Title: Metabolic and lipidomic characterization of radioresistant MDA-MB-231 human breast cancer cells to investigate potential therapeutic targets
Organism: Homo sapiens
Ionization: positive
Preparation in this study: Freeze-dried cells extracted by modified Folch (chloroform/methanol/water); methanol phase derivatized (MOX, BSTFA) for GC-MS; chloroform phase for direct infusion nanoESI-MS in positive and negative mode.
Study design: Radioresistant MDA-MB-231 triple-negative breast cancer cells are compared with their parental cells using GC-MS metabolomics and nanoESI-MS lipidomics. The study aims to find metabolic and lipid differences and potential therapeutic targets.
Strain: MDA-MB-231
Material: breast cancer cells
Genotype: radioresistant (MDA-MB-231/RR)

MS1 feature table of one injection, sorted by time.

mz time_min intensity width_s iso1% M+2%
784.2 0.73 1.8e4 2 - -
823.3 0.73 1.8e4 2 - -
945.2 0.73 1.7e4 1 - -
693.1 0.73 1.7e4 7 - -
840.5 0.73 1.6e4 3 - -
631.0 0.73 1.5e4 3 - -
831.1 0.73 1.5e4 5 - -
826.6 0.73 1.5e4 4 - -
1169.5 0.73 1.4e4 2 - -
1071.5 0.73 1.3e4 2 - -
653.6 0.73 1.3e4 2 - -
1041.7 0.73 1.3e4 2 - -
780.1 0.73 1.3e4 3 - -
816.9 0.73 2.6e4 2 - -
769.5 0.73 2.6e4 1 - -
480.6 0.73 2.6e4 3 50 -
613.1 0.73 2.4e4 5 - -
830.5 0.73 2.4e4 5 - -
590.9 0.73 2.3e4 2 - -
733.8 0.73 2.3e4 1 - -
790.8 0.73 2.2e4 11 54 -
772.7 0.73 2.1e4 8 - -
776.4 0.73 1.9e4 3 - -
1072.5 0.73 1.9e4 4 - -
777.6 0.73 1.9e4 1 - -
613.4 0.73 1.8e4 3 - -
686.3 0.73 1.7e4 2 - -
485.5 0.73 1.7e4 1 - -
633.0 0.73 1.6e4 4 - -
677.1 0.73 1.5e4 3 - -
793.4 0.73 1.5e4 3 - -
1071.9 0.73 1.4e4 3 - -
1087.1 0.73 1.4e4 1 - -
629.6 0.73 1.3e4 1 - -
746.6 0.73 2.5e4 5 - -
834.8 0.73 2.3e4 3 67 -
742.4 0.73 2.0e4 3 56 -
684.2 0.73 2.0e4 2 - -
616.1 0.73 1.8e4 2 - -
623.2 0.73 1.8e4 4 - -
